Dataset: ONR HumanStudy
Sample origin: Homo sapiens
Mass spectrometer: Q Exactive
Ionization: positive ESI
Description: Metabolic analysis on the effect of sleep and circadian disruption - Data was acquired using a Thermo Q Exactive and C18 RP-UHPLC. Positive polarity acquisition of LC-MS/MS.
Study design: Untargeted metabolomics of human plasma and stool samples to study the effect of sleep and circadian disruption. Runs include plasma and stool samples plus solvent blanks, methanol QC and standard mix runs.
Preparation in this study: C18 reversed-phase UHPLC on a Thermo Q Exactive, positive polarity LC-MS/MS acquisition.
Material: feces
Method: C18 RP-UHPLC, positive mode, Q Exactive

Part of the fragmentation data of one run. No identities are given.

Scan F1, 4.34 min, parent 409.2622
质荷比, 相对强度
81.0700, 0.08
93.0698, 0.08
95.0854, 0.08
99.0439, 0.11
99.0803, 0.07
107.0852, 0.10
109.0648, 0.07
109.1011, 0.07
125.0962, 0.10
409.2594, 1.00

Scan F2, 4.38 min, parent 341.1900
质荷比, 相对强度
67.0545, 0.43
71.0857, 0.44
81.0700, 0.46
95.0854, 0.49
99.0803, 0.53
107.0854, 0.52
125.0961, 0.62
153.0930, 0.41
289.1788, 0.41
341.1935, 1.00

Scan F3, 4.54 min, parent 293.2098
质荷比, 相对强度
71.0857, 0.94
95.0854, 0.65
99.0803, 0.69
107.0854, 0.57
137.0961, 0.62
151.1116, 0.83
161.0959, 0.66
163.1113, 0.66
177.1272, 0.80
275.1994, 1.00

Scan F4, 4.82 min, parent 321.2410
质荷比, 相对强度
71.0856, 0.52
81.0698, 0.41
95.0853, 0.40
97.1010, 0.39
99.0802, 0.38
125.0960, 0.35
165.1272, 1.00
259.1684, 0.96
261.2203, 0.59
303.2303, 0.70

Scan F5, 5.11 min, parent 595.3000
质荷比, 相对强度
81.0699, 0.64
93.0697, 0.64
95.0854, 0.82
97.1010, 0.59
99.0441, 0.61
107.0491, 0.87
107.0854, 0.76
125.0960, 1.00
225.0729, 0.92
227.1269, 0.60

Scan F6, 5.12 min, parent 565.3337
质荷比, 相对强度
81.0698, 0.11
93.0697, 0.10
95.0854, 0.12
97.1012, 0.11
107.0854, 0.09
109.1010, 0.11
125.0960, 0.15
227.1309, 0.16
321.2032, 0.10
565.3337, 1.00

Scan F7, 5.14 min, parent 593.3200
质荷比, 相对强度
81.0698, 0.63
93.0697, 0.52
95.0854, 0.79
97.1010, 0.82
107.0854, 0.73
109.0647, 0.54
109.1011, 0.57
123.0804, 0.57
125.0961, 1.00
227.1310, 0.72

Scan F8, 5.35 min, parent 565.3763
质荷比, 相对强度
57.0702, 0.09
81.0699, 0.13
89.0595, 0.11
93.0697, 0.08
95.0855, 0.13
109.1011, 0.10
125.0960, 0.11
211.0942, 0.10
547.3612, 0.13
565.3739, 1.00

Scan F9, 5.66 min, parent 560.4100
质荷比, 相对强度
57.0702, 0.64
81.0699, 0.92
95.0490, 0.92
95.0853, 1.00
97.0647, 0.91
99.0439, 0.60
109.0647, 0.53
109.1023, 0.57
167.1067, 0.49
209.1172, 0.86

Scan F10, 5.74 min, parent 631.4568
质荷比, 相对强度
57.0703, 0.72
71.0856, 0.71
81.0699, 1.00
83.0854, 0.72
95.0854, 0.91
109.0649, 0.67
109.1022, 0.74
125.0962, 0.85
313.2728, 0.73
425.3405, 0.95

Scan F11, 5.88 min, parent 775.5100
质荷比, 相对强度
59.0497, 0.04
86.0969, 0.12
89.0604, 0.05
125.0008, 0.04
184.0732, 1.00
185.0792, 0.05
519.2983, 0.05

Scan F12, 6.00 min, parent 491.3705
质荷比, 相对强度
90.9770, 0.03
111.0604, 0.02
131.1648, 0.03
137.8759, 0.03
235.1302, 0.36
236.1358, 0.04
255.0594, 0.03
491.3708, 1.00

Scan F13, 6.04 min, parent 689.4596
质荷比, 相对强度
57.0703, 0.06
59.0498, 0.08
89.0604, 0.09
140.8916, 0.07
163.0750, 0.06
174.9164, 0.07
433.2270, 0.10
618.0475, 0.07
647.2059, 0.08
689.4584, 1.00

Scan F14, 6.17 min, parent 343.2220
质荷比, 相对强度
80.9482, 0.04
89.0598, 0.11
90.9774, 0.19
107.9665, 0.35
133.0873, 0.07
147.0919, 0.05
201.9344, 0.05
299.1967, 0.13
343.2221, 1.00

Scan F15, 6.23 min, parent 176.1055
质荷比, 相对强度
82.0533, 0.29
88.0223, 0.49
90.9770, 0.13
94.0531, 0.08
95.0607, 0.14
107.9678, 0.39
119.0496, 0.09
134.0713, 0.47
135.0793, 1.00
176.1075, 0.53

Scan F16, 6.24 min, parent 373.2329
质荷比, 相对强度
90.9765, 1.00
158.9655, 0.04
327.2263, 0.90
328.2302, 0.27
373.2354, 0.25

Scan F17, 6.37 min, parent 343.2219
质荷比, 相对强度
62.9822, 0.03
90.9771, 0.16
105.0347, 0.04
107.9667, 0.27
135.9892, 0.03
299.1992, 0.16
343.2213, 1.00

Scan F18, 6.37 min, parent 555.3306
质荷比, 相对强度
80.9483, 0.08
89.0602, 0.08
90.9774, 0.16
148.9836, 0.06
158.9660, 0.06
217.0830, 0.06
226.9529, 0.06
441.2223, 0.08
497.2785, 1.00
498.2817, 0.37

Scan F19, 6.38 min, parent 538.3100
质荷比, 相对强度
90.9774, 0.05
282.2823, 0.06
441.2160, 0.15
497.2787, 1.00
498.2827, 0.36

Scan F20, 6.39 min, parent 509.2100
质荷比, 相对强度
59.9327, 0.05
71.0057, 0.05
90.9764, 0.97
142.9100, 0.06
158.9657, 0.10
217.1667, 0.06
327.2262, 1.00
328.2342, 0.23
373.2315, 0.91
374.2417, 0.30

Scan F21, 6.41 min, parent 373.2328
质荷比, 相对强度
90.9765, 1.00
158.9654, 0.03
327.1923, 0.05
327.2259, 0.83
328.1959, 0.04
328.2354, 0.22
373.2371, 0.20

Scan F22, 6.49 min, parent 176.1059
质荷比, 相对强度
62.9824, 0.06
82.0532, 0.23
88.0215, 0.29
90.9773, 0.08
95.0607, 0.06
107.9667, 0.41
119.0499, 0.08
134.0713, 0.47
135.0791, 1.00
176.1077, 0.73

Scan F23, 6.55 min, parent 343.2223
质荷比, 相对强度
69.8954, 0.03
89.0605, 0.04
90.9766, 0.22
101.9506, 0.03
107.9680, 0.16
139.0513, 0.03
176.9039, 0.03
299.1667, 0.03
299.1994, 0.15
343.2214, 1.00

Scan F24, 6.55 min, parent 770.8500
质荷比, 相对强度
59.0500, 0.05
66.9774, 0.04
86.0968, 0.05
90.9764, 0.72
158.9639, 0.65
184.0753, 0.10
226.9511, 1.00
294.9414, 0.06
362.9288, 0.13
730.0906, 0.05

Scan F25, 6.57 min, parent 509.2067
质荷比, 相对强度
89.0603, 0.05
90.9765, 0.76
133.0876, 0.05
139.0730, 0.05
158.9648, 0.05
327.2259, 1.00
328.2342, 0.19
373.2317, 0.75
374.2424, 0.27
469.3852, 0.09

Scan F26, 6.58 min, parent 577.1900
质荷比, 相对强度
73.0288, 0.05
90.9765, 0.62
267.1975, 0.05
327.2260, 0.67
328.2358, 0.25
373.2316, 1.00
374.2417, 0.22
393.1266, 0.05
456.2506, 0.06
528.0684, 0.05

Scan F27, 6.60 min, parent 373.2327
质荷比, 相对强度
90.9765, 1.00
327.2259, 0.93
328.2303, 0.19
373.2361, 0.20

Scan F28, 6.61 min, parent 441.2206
质荷比, 相对强度
59.0612, 0.16
73.0290, 0.04
90.9765, 0.95
158.9655, 0.04
170.9665, 0.05
327.2260, 1.00
328.2353, 0.17
339.7039, 0.04
373.2321, 0.80
374.2421, 0.16

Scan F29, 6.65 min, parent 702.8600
质荷比, 相对强度
90.9765, 0.83
91.0579, 0.05
158.9637, 0.86
226.9512, 1.00
294.9427, 0.16
362.9298, 0.04

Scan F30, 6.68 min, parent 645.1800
质荷比, 相对强度
90.9766, 0.58
210.1974, 0.07
297.7745, 0.07
327.2271, 0.81
373.2322, 1.00
374.2428, 0.25
400.3279, 0.06
441.2252, 0.08
444.7421, 0.08
501.2025, 0.07

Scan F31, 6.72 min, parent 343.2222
质荷比, 相对强度
89.0603, 0.14
90.9767, 0.21
105.0343, 0.05
107.9678, 0.14
130.8394, 0.03
133.0869, 0.03
210.9326, 0.03
299.2016, 0.15
343.2216, 1.00

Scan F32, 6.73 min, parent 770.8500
质荷比, 相对强度
55.9848, 0.04
90.9765, 0.81
158.9639, 0.72
184.0759, 0.14
192.0772, 0.04
226.9512, 1.00
227.9581, 0.06
236.7415, 0.04
294.9409, 0.14
362.9328, 0.16

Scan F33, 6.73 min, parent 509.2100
质荷比, 相对强度
89.0603, 0.06
90.9765, 0.85
255.1308, 0.04
314.1970, 0.05
327.2260, 1.00
328.2345, 0.20
343.6548, 0.04
373.2321, 0.64
374.2404, 0.14
427.2926, 0.04

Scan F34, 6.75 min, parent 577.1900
质荷比, 相对强度
54.0667, 0.04
73.0289, 0.07
89.0602, 0.05
90.9764, 1.00
158.9660, 0.08
327.2255, 0.83
328.2351, 0.20
373.2320, 0.98
374.2430, 0.29
441.8628, 0.05

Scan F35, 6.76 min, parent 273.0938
质荷比, 相对强度
62.9822, 0.01
64.0485, 0.01
86.0604, 0.01
90.9770, 0.01
150.1023, 0.06
232.1581, 0.01
233.0788, 0.02
255.0949, 0.01
273.0936, 1.00

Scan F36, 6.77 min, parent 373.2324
质荷比, 相对强度
90.9765, 0.95
158.9656, 0.03
170.9655, 0.04
327.1919, 0.06
327.2261, 1.00
328.2291, 0.25
373.2356, 0.18

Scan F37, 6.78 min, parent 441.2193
质荷比, 相对强度
59.0611, 0.07
71.0862, 0.04
90.9765, 0.84
175.9481, 0.04
258.0891, 0.04
327.2258, 1.00
328.2364, 0.20
355.2779, 0.04
373.2324, 0.83
374.2350, 0.24

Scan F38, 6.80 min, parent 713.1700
质荷比, 相对强度
90.9765, 0.53
161.9649, 0.08
199.7664, 0.07
302.1099, 0.09
309.8921, 0.08
327.2267, 0.69
373.2322, 1.00
374.2407, 0.27
492.3477, 0.08
509.2119, 0.14

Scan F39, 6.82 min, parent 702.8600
质荷比, 相对强度
90.9765, 0.84
158.9640, 0.71
226.9307, 0.04
226.9513, 1.00
227.9574, 0.04
294.9424, 0.14
362.9308, 0.07

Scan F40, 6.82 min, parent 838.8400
质荷比, 相对强度
68.9382, 0.04
73.0289, 0.06
90.9765, 0.57
158.9639, 0.60
164.1668, 0.03
226.9512, 1.00
294.9430, 0.17
362.9316, 0.15
507.4315, 0.04
645.4233, 0.04

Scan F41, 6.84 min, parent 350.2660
质荷比, 相对强度
90.9772, 0.09
147.0043, 0.10
160.2090, 0.04
180.1191, 0.05
214.9936, 0.05
304.2601, 0.84
305.2680, 0.18
311.1269, 0.08
333.1755, 0.05
350.2657, 1.00

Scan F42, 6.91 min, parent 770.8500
质荷比, 相对强度
90.9765, 0.61
158.9639, 0.65
184.0764, 0.10
226.9306, 0.06
226.9511, 1.00
294.9408, 0.15
362.9340, 0.11

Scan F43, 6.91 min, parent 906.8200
质荷比, 相对强度
90.9764, 0.69
142.0485, 0.05
158.9660, 0.58
171.8075, 0.05
226.9512, 1.00
294.9427, 0.12
362.9291, 0.08
430.9167, 0.06

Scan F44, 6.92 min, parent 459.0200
质荷比, 相对强度
89.0600, 0.05
90.9772, 0.27
145.0124, 0.06
158.9650, 0.07
189.0521, 0.09
204.0438, 0.06
255.0574, 1.00
256.0630, 0.08
315.2149, 0.05
323.0495, 0.26

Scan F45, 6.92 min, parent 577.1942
质荷比, 相对强度
73.0291, 0.05
90.9775, 0.70
158.9653, 0.07
327.2260, 0.57
328.2349, 0.21
373.2325, 1.00
374.2418, 0.23
441.2313, 0.05
534.6334, 0.06
548.5973, 0.05

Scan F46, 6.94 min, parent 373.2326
质荷比, 相对强度
90.9765, 1.00
170.9656, 0.03
327.2261, 0.99
328.2291, 0.25
373.2353, 0.27

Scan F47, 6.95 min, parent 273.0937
质荷比, 相对强度
90.9772, 0.01
95.9930, 0.01
109.1022, 0.01
111.8717, 0.01
150.1025, 0.07
163.1147, 0.01
201.1656, 0.01
203.1449, 0.01
233.0792, 0.01
273.0937, 1.00

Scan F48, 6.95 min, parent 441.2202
质荷比, 相对强度
59.0611, 0.19
63.0231, 0.04
90.9765, 0.98
158.9654, 0.08
170.9398, 0.04
271.1580, 0.04
327.2266, 1.00
328.2357, 0.21
373.2329, 1.00
374.2357, 0.33

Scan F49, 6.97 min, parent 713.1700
质荷比, 相对强度
90.9774, 0.46
158.9654, 0.09
237.0936, 0.08
241.8448, 0.08
327.2263, 0.76
328.2325, 0.12
355.7880, 0.09
373.2339, 1.00
374.2427, 0.37
455.7346, 0.10

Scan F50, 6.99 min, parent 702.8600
质荷比, 相对强度
90.9765, 0.73
158.9639, 0.76
226.9308, 0.05
226.9511, 1.00
294.9428, 0.15
362.9254, 0.12

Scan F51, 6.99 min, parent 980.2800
质荷比, 相对强度
73.0475, 0.25
91.0572, 0.99
167.0553, 0.64
225.0422, 0.52
239.0943, 0.72
285.0128, 0.22
299.0605, 1.00
300.0654, 0.23
355.0751, 0.34
359.0296, 0.52

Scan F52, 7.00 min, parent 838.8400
质荷比, 相对强度
73.0291, 0.05
90.9765, 0.67
158.9639, 0.68
226.9509, 1.00
294.9423, 0.12
362.9326, 0.16
421.3946, 0.03
430.9175, 0.04
570.4083, 0.04
806.7520, 0.03

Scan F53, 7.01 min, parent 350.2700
质荷比, 相对强度
90.9772, 0.16
147.0040, 0.09
214.9910, 0.05
304.2601, 0.84
305.2686, 0.23
311.1277, 0.08
311.2003, 0.05
350.2661, 1.00

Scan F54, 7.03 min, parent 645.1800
质荷比, 相对强度
90.9765, 0.57
327.2260, 0.65
328.2341, 0.09
329.7011, 0.05
344.2990, 0.06
373.2315, 1.00
374.2430, 0.27
443.1972, 0.05
475.3943, 0.05
610.9986, 0.05

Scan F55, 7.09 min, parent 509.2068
质荷比, 相对强度
73.0290, 0.04
90.9765, 0.78
121.9679, 0.03
131.1727, 0.03
158.9667, 0.05
325.2140, 0.04
327.2265, 1.00
328.2355, 0.18
373.2324, 0.62
374.2424, 0.19

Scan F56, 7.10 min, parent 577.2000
质荷比, 相对强度
51.9798, 0.05
57.0707, 0.06
90.9766, 0.89
93.1116, 0.07
327.2259, 1.00
328.2310, 0.16
330.8667, 0.05
373.2317, 0.91
374.2425, 0.23

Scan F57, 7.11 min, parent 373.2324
质荷比, 相对强度
90.9765, 1.00
170.9655, 0.03
327.2263, 0.91
328.2291, 0.22
373.2352, 0.16

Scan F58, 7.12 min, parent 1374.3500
质荷比, 相对强度
73.0476, 0.26
91.0574, 1.00
167.0573, 0.27
287.0099, 0.10
299.0636, 0.22
301.0657, 0.12
355.0757, 0.12
356.0763, 0.14
357.0739, 0.26
359.0334, 0.12

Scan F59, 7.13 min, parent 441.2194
质荷比, 相对强度
59.0611, 0.18
73.0291, 0.04
90.9765, 1.00
170.9657, 0.04
238.9551, 0.04
327.2260, 0.99
328.2357, 0.29
373.2326, 0.91
374.2426, 0.21
392.2346, 0.04

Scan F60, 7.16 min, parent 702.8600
质荷比, 相对强度
90.9765, 0.77
158.9639, 0.72
226.9310, 0.05
226.9512, 1.00
227.9572, 0.05
294.9386, 0.13
362.9328, 0.07

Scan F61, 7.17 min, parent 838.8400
质荷比, 相对强度
73.0291, 0.06
90.9766, 0.72
158.9639, 0.66
226.9307, 0.07
226.9511, 1.00
227.9577, 0.04
294.9435, 0.13
362.9331, 0.14
507.4209, 0.03
528.2167, 0.03

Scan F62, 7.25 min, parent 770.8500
质荷比, 相对强度
90.9765, 0.75
158.9639, 0.76
184.0759, 0.11
226.9309, 0.05
226.9510, 1.00
227.9577, 0.03
294.9383, 0.15
362.9342, 0.08

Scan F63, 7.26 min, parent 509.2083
质荷比, 相对强度
73.0291, 0.05
90.9765, 0.97
158.9653, 0.05
191.0134, 0.04
327.2262, 1.00
328.2357, 0.15
373.2318, 0.95
374.2412, 0.24
392.3143, 0.04
464.1210, 0.05

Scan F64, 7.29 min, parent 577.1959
质荷比, 相对强度
73.0291, 0.06
90.9765, 0.96
158.9651, 0.07
327.2263, 1.00
328.2347, 0.27
373.2317, 0.94
374.2426, 0.30
420.3155, 0.05
477.1180, 0.06

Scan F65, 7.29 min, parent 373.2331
质荷比, 相对强度
90.9765, 1.00
158.9649, 0.03
327.2263, 0.95
328.2294, 0.23
373.2364, 0.22

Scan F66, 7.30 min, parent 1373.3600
质荷比, 相对强度
73.0476, 0.24
91.0573, 1.00
167.0569, 0.30
285.0143, 0.33
287.0093, 0.12
299.0652, 0.36
300.0661, 0.12
355.0756, 0.28
356.0753, 0.23
357.0734, 0.32

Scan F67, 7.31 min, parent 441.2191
质荷比, 相对强度
59.0610, 0.13
84.8788, 0.04
90.9765, 0.84
158.9656, 0.06
327.2263, 1.00
328.2349, 0.24
373.2316, 0.91
374.2430, 0.22
436.7353, 0.04

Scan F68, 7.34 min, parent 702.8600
质荷比, 相对强度
90.9765, 0.78
158.9639, 0.71
226.9311, 0.06
226.9511, 1.00
294.9376, 0.16
362.9321, 0.07

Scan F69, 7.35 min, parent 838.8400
质荷比, 相对强度
90.9765, 0.55
158.9639, 0.57
226.9309, 0.06
226.9512, 1.00
294.9427, 0.14
362.9324, 0.13
430.9224, 0.04

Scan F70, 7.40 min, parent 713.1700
质荷比, 相对强度
90.9774, 0.64
127.9096, 0.07
279.2599, 0.09
327.2263, 0.62
328.2351, 0.09
373.2318, 1.00
374.2390, 0.14
509.2125, 0.13
602.7923, 0.09
652.1999, 0.08

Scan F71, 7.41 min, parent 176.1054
质荷比, 相对强度
82.0526, 0.35
88.0214, 0.28
90.9772, 0.15
95.0611, 0.17
107.9667, 0.38
119.0502, 0.07
134.0713, 0.48
135.0791, 1.00
153.0912, 0.07
176.1075, 0.69

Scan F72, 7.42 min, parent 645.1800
质荷比, 相对强度
59.0498, 0.09
90.9766, 0.84
158.9654, 0.09
283.2464, 0.07
327.2260, 0.83
328.2346, 0.19
373.2321, 1.00
374.2429, 0.25
410.0699, 0.06
441.2202, 0.07

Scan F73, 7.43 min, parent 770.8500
质荷比, 相对强度
90.9765, 0.74
158.9638, 0.74
184.0758, 0.10
226.9511, 1.00
227.9581, 0.04
294.9370, 0.13
362.9319, 0.10

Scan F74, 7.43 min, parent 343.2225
质荷比, 相对强度
89.0602, 0.07
90.9774, 0.16
107.9679, 0.16
163.0773, 0.05
202.9843, 0.03
272.0046, 0.03
299.2000, 0.18
343.2215, 1.00

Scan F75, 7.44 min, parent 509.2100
质荷比, 相对强度
89.0605, 0.06
90.9765, 0.82
115.8829, 0.04
133.0867, 0.06
158.9655, 0.06
277.1908, 0.04
327.2256, 1.00
328.2349, 0.25
373.2316, 0.92
374.2374, 0.27

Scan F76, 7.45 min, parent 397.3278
质荷比, 相对强度
57.0706, 0.06
90.9770, 0.11
107.9671, 0.06
117.8545, 0.06
136.9789, 0.05
158.9654, 0.07
164.0863, 0.06
379.3141, 1.00
380.3158, 0.42
397.3264, 0.52

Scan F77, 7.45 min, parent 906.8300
质荷比, 相对强度
90.9766, 0.49
158.9638, 0.61
226.9512, 1.00
294.1192, 0.03
294.9432, 0.19
362.9281, 0.09
430.9168, 0.06

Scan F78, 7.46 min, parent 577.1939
质荷比, 相对强度
73.0288, 0.05
85.9495, 0.05
90.9765, 0.82
158.9652, 0.07
226.9534, 0.07
227.2615, 0.05
327.2263, 1.00
328.2348, 0.26
373.2321, 0.84
374.2397, 0.10

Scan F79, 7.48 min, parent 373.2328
质荷比, 相对强度
90.9765, 1.00
327.2264, 0.91
328.2296, 0.25
373.2351, 0.23

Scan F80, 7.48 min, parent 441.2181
质荷比, 相对强度
59.0611, 0.15
62.9826, 0.04
73.0289, 0.05
90.9765, 0.87
158.9651, 0.08
252.7852, 0.04
327.2261, 1.00
328.2303, 0.30
373.2322, 0.79
374.2422, 0.16

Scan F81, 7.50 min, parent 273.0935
质荷比, 相对强度
62.9823, 0.01
85.0205, 0.01
90.9772, 0.01
150.1042, 0.05
167.9971, 0.01
203.1437, 0.02
217.7440, 0.01
232.1573, 0.01
233.0792, 0.03
273.0935, 1.00

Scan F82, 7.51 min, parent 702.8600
质荷比, 相对强度
90.9765, 0.88
158.9638, 0.82
226.9308, 0.06
226.9511, 1.00
294.9373, 0.14
362.9327, 0.10

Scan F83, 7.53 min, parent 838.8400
质荷比, 相对强度
73.0292, 0.04
90.9764, 0.66
158.9637, 0.68
226.9310, 0.07
226.9512, 1.00
227.9575, 0.05
294.9423, 0.15
362.9328, 0.13
464.6610, 0.03
507.4222, 0.05

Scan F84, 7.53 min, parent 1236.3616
质荷比, 相对强度
73.0474, 0.30
91.0572, 1.00
167.0575, 0.34
225.0445, 0.11
237.0790, 0.59
285.0140, 0.28
299.0654, 0.34
355.0712, 0.43
356.0737, 0.12
359.0320, 0.12

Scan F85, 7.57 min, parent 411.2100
质荷比, 相对强度
69.0454, 0.11
90.9772, 0.27
107.9677, 0.32
299.1986, 0.25
305.0838, 0.06
325.2176, 0.07
343.2209, 1.00
344.2293, 0.11
345.2041, 0.11
404.6515, 0.07

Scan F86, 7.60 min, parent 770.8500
质荷比, 相对强度
90.9765, 0.75
158.9638, 0.70
184.0755, 0.13
226.9306, 0.05
226.9512, 1.00
294.9391, 0.17
362.9329, 0.11

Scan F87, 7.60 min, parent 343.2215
质荷比, 相对强度
89.0600, 0.04
90.9774, 0.19
107.9677, 0.14
176.9669, 0.03
210.1640, 0.04
273.3348, 0.03
299.1993, 0.17
343.2213, 1.00

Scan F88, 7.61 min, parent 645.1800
质荷比, 相对强度
56.9677, 0.04
90.9765, 0.67
327.2258, 0.90
328.2365, 0.25
373.2321, 1.00
374.2417, 0.26
418.9519, 0.07
493.2177, 0.07
577.1086, 0.07

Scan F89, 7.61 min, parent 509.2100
质荷比, 相对强度
89.0606, 0.05
89.9745, 0.05
90.9765, 0.81
226.1374, 0.06
319.0738, 0.05
327.2264, 1.00
328.2365, 0.19
339.8446, 0.05
373.2323, 0.97
374.2425, 0.21

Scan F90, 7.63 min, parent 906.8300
质荷比, 相对强度
90.9765, 0.59
158.9639, 0.65
226.9513, 1.00
227.9561, 0.03
294.9418, 0.16
362.9282, 0.22
365.6530, 0.03
430.9195, 0.06
900.0771, 0.04

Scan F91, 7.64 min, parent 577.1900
质荷比, 相对强度
90.9765, 0.75
158.9652, 0.09
226.9532, 0.07
282.8302, 0.06
327.2256, 0.72
328.2356, 0.27
373.2317, 1.00
374.2406, 0.20
464.9790, 0.06
540.8992, 0.06

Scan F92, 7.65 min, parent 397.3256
质荷比, 相对强度
58.0660, 0.05
90.9770, 0.13
107.9677, 0.16
193.1250, 0.04
206.1198, 0.06
340.1258, 0.04
379.2691, 0.08
379.3129, 1.00
380.3164, 0.45
397.3264, 0.58

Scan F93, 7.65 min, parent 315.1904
质荷比, 相对强度
51.0449, 0.07
66.0390, 0.06
80.9479, 1.00
90.9774, 0.29
107.1354, 0.07
232.1084, 0.08
271.2944, 0.08
309.9800, 0.08
315.1895, 0.81

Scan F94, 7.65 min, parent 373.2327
质荷比, 相对强度
90.9765, 1.00
158.9659, 0.04
327.2259, 0.79
328.2356, 0.20
373.2350, 0.23

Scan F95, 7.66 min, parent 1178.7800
质荷比, 相对强度
90.9765, 0.40
158.9660, 0.41
226.9308, 0.06
226.9513, 1.00
227.9572, 0.04
294.9414, 0.07
362.9314, 0.09
430.9218, 0.07

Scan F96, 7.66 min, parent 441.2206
质荷比, 相对强度
59.0607, 0.33
80.9485, 0.06
90.9765, 1.00
158.9657, 0.21
226.9539, 0.04
238.9551, 0.05
327.2267, 0.52
328.2319, 0.08
373.2320, 0.42
374.2418, 0.07
